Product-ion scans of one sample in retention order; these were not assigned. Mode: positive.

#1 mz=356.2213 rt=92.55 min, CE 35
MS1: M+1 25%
mz,intensity
135.039,426
148.956,32
215.145,309
234.167,999
255.171,759
257.157,160
265.231,84
283.063,421

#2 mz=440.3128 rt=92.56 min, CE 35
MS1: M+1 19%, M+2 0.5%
mz,intensity
379.279,31
397.172,248
398.245,61
422.219,999
423.337,221

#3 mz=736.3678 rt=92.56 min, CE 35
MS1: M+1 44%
mz,intensity
623.452,289
624.397,999

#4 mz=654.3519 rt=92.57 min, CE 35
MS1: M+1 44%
mz,intensity
226.872,86
247.282,403
394.714,177
580.018,119
599.843,280
601.021,379
620.752,129
623.340,630
635.549,999
636.628,363

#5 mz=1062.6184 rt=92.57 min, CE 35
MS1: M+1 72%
mz,intensity
312.039,115
337.964,50
422.488,75
440.228,178
460.993,85
496.851,34
538.465,174
623.345,999
624.642,61
647.379,58
775.511,125
907.812,49
940.461,63
941.479,99
977.840,46
988.537,152

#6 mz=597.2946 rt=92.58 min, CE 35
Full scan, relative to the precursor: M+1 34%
mz,intensity
227.119,30
286.273,80
312.262,63
399.241,30
427.247,80
484.251,131
512.246,999
579.151,32

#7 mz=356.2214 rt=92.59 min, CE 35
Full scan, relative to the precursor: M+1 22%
mz,intensity
135.061,336
148.980,35
215.113,385
234.159,999
255.080,654
257.242,151
265.104,46
283.234,325

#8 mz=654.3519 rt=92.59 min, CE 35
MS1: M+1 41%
mz,intensity
247.054,84
312.013,32
323.381,77
401.204,43
441.487,34
443.175,101
454.347,84
471.513,41
481.206,41
494.872,55
519.407,95
548.688,42
569.300,55
570.207,36
600.049,32
600.878,59
609.447,41
610.670,35
618.074,39
623.203,999
635.602,596
636.458,286
637.223,130

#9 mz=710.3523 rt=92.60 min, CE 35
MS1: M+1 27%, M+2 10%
mz,intensity
286.283,34
312.236,60
597.335,999

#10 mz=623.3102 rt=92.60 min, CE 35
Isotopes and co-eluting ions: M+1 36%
mz,intensity
227.127,45
312.166,115
313.250,129
314.241,31
454.228,52
510.309,35
511.302,99
512.339,31
538.438,228
539.311,999
540.299,347

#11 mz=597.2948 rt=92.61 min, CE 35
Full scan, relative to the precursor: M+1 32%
mz,intensity
227.040,32
286.235,71
312.173,72
390.302,44
399.209,30
427.231,56
484.286,167
512.229,999

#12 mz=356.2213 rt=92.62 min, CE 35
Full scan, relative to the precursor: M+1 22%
mz,intensity
135.010,372
135.998,199
148.897,93
173.056,31
215.138,469
216.168,279
227.210,44
234.147,999
235.273,723
241.188,41
255.124,638
256.134,674
257.118,186
258.173,154
265.042,73
266.232,38
283.155,366
284.187,431
339.276,194

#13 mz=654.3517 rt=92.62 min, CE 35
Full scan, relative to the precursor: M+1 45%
mz,intensity
356.991,42
383.098,40
385.391,45
386.229,33
389.186,107
401.284,62
486.553,47
519.392,54
527.203,53
542.952,52
551.483,69
591.326,62
592.486,48
593.848,41
599.694,38
608.841,77
618.592,85
623.287,999
625.302,39
635.540,796
636.625,312

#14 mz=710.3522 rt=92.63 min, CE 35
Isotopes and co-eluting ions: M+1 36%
mz,intensity
286.282,47
312.166,53
597.235,999

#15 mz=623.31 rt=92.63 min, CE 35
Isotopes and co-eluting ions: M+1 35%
mz,intensity
227.061,35
312.193,91
313.297,127
454.172,70
511.288,102
538.465,253
539.330,999
540.366,339

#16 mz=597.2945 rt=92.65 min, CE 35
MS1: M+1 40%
mz,intensity
226.997,41
260.207,40
286.151,91
312.165,79
337.993,36
364.205,35
399.203,43
427.240,67
484.266,192
512.225,999
514.342,36

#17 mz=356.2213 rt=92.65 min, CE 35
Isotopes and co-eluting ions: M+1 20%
mz,intensity
134.987,402
136.047,110
148.954,33
215.183,376
216.200,146
227.127,40
234.182,999
235.296,415
255.150,521
256.131,329
257.216,178
258.168,70
265.102,75
266.176,43
283.141,355
284.065,157
339.243,31

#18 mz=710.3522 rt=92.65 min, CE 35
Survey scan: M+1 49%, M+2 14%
mz,intensity
286.169,39
597.279,999

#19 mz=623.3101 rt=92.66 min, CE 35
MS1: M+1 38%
mz,intensity
227.123,30
312.189,104
313.285,118
454.289,63
511.305,101
538.545,250
539.363,999
540.332,257

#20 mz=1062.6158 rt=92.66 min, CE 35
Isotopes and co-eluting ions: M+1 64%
mz,intensity
440.200,80
509.461,92
623.289,999
624.436,31
1027.584,53

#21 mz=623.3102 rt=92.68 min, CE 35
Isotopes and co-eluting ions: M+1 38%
mz,intensity
227.034,56
312.186,222
425.191,30
453.254,60
510.298,100
538.339,999

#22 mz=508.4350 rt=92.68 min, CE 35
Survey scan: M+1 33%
mz,intensity
149.133,469
157.076,526
167.123,234
175.068,422
177.041,336
181.230,221
184.040,170
189.102,387
193.021,181
202.997,512
207.084,237
217.193,638
230.994,238
235.298,320
237.097,245
247.188,205
255.051,300
269.196,503
283.233,495
297.166,498
309.086,318
311.253,218
323.299,257
329.407,999
353.287,248
367.384,300
490.408,750
491.356,302

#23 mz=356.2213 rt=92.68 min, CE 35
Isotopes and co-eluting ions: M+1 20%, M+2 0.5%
mz,intensity
135.029,350
136.044,202
149.021,89
213.007,31
215.084,278
216.214,329
234.245,616
235.233,999
255.220,274
256.142,728
257.065,209
258.187,140
266.164,60
283.190,244
284.188,522
339.247,136
347.673,37

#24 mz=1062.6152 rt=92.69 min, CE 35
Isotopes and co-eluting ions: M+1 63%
mz,intensity
312.244,158
422.460,31
430.434,166
440.176,227
510.307,114
511.171,41
538.659,107
551.142,44
608.652,41
623.350,999
625.447,51
631.121,31
680.495,67
683.126,33
751.448,55
806.547,55
960.722,140
977.514,123
1016.550,46
1018.708,69
1027.172,67

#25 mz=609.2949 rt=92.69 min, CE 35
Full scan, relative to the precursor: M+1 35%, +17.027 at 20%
mz,intensity
298.268,46
312.187,32
496.311,116
524.318,999
538.303,163

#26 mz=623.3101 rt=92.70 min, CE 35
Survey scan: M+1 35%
mz,intensity
227.115,54
312.262,300
453.179,71
510.307,77
538.265,999

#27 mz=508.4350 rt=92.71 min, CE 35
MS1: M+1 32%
mz,intensity
149.140,133
175.101,135
180.946,147
195.227,128
202.937,237
217.192,275
219.043,157
223.118,151
235.282,214
241.266,164
245.247,209
247.112,146
255.208,228
269.232,407
273.217,141
281.331,137
283.178,200
309.068,209
311.278,229
323.314,308
329.392,670
361.387,143
367.325,171
374.015,119
386.314,140
407.196,138
490.322,999
491.266,280

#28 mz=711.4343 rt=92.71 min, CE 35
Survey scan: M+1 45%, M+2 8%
mz,intensity
286.325,47
312.040,49
313.309,38
356.267,48
597.286,999
598.348,955

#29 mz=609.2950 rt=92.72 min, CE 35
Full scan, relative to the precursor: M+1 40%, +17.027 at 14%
mz,intensity
227.058,36
298.095,55
453.176,35
496.446,62
510.482,37
524.272,999
538.293,158

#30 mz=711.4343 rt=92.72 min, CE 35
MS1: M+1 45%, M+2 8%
mz,intensity
287.333,50
356.323,35
357.320,48
545.305,37
597.089,93
598.136,464
599.343,999

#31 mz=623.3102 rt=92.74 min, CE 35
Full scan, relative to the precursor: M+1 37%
mz,intensity
227.048,63
312.194,289
338.306,35
425.331,40
453.272,88
510.367,69
538.299,999

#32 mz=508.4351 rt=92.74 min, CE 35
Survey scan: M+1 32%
mz,intensity
146.941,152
149.058,218
161.143,181
175.149,171
179.165,260
189.005,146
192.969,280
194.983,189
203.138,377
209.150,157
217.177,175
231.255,251
233.272,213
235.271,226
255.263,651
263.292,143
269.198,327
283.275,219
287.333,201
295.185,237
297.248,318
309.194,496
323.364,153
325.275,245
347.347,611
367.371,351
490.491,999
491.236,179

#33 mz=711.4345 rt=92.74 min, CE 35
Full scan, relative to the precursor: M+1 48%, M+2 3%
mz,intensity
286.165,40
312.233,66
313.244,41
356.349,135
597.214,796
598.323,999

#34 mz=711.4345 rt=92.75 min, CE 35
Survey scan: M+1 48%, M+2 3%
mz,intensity
419.664,112
437.084,172
489.461,36
535.327,47
564.617,45
575.409,63
598.334,139
599.374,999
694.350,53

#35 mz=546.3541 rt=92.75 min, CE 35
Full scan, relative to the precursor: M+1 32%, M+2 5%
mz,intensity
184.046,556
528.424,999

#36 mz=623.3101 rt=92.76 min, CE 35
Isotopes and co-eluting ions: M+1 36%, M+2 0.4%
mz,intensity
227.084,59
312.133,256
313.219,56
338.312,56
453.258,63
510.340,101
511.427,31
538.298,999
539.275,356

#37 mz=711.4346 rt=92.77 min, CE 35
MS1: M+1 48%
mz,intensity
286.102,65
312.170,70
356.259,58
513.371,31
597.230,999
598.379,893

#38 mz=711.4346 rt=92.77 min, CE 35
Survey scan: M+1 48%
mz,intensity
312.080,32
313.163,101
356.305,71
357.276,77
514.244,63
597.200,308
598.323,999
599.400,667

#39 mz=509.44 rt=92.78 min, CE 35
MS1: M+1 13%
mz,intensity
152.806,172
156.812,143
158.053,108
166.957,123
175.127,82
227.200,395
231.066,182
240.974,146
241.894,81
249.180,88
255.117,323
256.228,110
263.201,101
264.876,152
267.221,270
269.154,82
276.930,358
283.277,205
295.071,242
308.932,197
323.195,126
347.348,141
348.082,498
353.358,86
364.353,91
386.161,116
407.283,95
491.543,999

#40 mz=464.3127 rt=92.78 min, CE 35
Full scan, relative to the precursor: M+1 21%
mz,intensity
446.356,999

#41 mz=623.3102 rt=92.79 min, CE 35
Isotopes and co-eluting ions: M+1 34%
mz,intensity
227.021,79
286.165,36
312.200,301
313.296,74
338.234,45
425.241,46
453.225,66
510.337,97
511.414,37
538.278,999
539.367,410

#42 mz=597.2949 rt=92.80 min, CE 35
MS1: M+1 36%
mz,intensity
227.013,60
260.196,88
286.321,87
312.193,141
313.227,40
338.116,54
364.313,52
399.272,79
427.241,108
484.270,257
485.332,150
512.268,999
513.287,389
514.369,33
579.397,45

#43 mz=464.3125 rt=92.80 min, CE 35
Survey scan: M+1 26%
mz,intensity
292.315,82
390.394,31
446.319,999

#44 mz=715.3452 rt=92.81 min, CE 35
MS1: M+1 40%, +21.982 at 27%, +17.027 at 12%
mz,intensity
223.185,98
338.019,591
340.126,989
368.232,213
437.450,203
492.379,202
573.679,333
630.776,480
697.612,999
698.634,255
706.699,827

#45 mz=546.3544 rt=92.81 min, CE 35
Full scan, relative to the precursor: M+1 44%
mz,intensity
183.988,660
528.376,999

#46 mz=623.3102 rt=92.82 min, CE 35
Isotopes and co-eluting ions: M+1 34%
mz,intensity
227.117,62
286.265,41
312.218,405
313.229,84
338.254,42
425.269,31
453.155,70
510.335,108
511.340,56
538.291,999
539.291,460

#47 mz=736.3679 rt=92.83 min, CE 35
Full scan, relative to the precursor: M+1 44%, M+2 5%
mz,intensity
312.287,41
542.310,31
543.371,34
623.249,999

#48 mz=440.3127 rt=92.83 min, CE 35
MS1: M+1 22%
mz,intensity
379.361,35
397.239,260
422.136,999

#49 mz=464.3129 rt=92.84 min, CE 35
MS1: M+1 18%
mz,intensity
292.306,50
446.327,999

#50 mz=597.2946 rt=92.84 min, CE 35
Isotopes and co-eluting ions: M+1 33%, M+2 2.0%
mz,intensity
201.074,51
227.161,111
260.212,76
286.141,141
312.257,183
313.226,44
338.231,41
364.219,37
390.187,35
399.181,60
427.234,65
484.264,265
485.384,64
512.249,999
513.272,349
514.250,38
579.349,47

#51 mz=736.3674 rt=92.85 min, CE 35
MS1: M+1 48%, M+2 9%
mz,intensity
312.251,43
541.535,35
542.382,56
543.361,50
623.257,999

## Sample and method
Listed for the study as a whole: food metagenome, blank sample
Instrument: LTQ-FT (Thermo Fisher Scientific)
Sample: organism: food metagenome; food: Pork sausage Vienna
Title: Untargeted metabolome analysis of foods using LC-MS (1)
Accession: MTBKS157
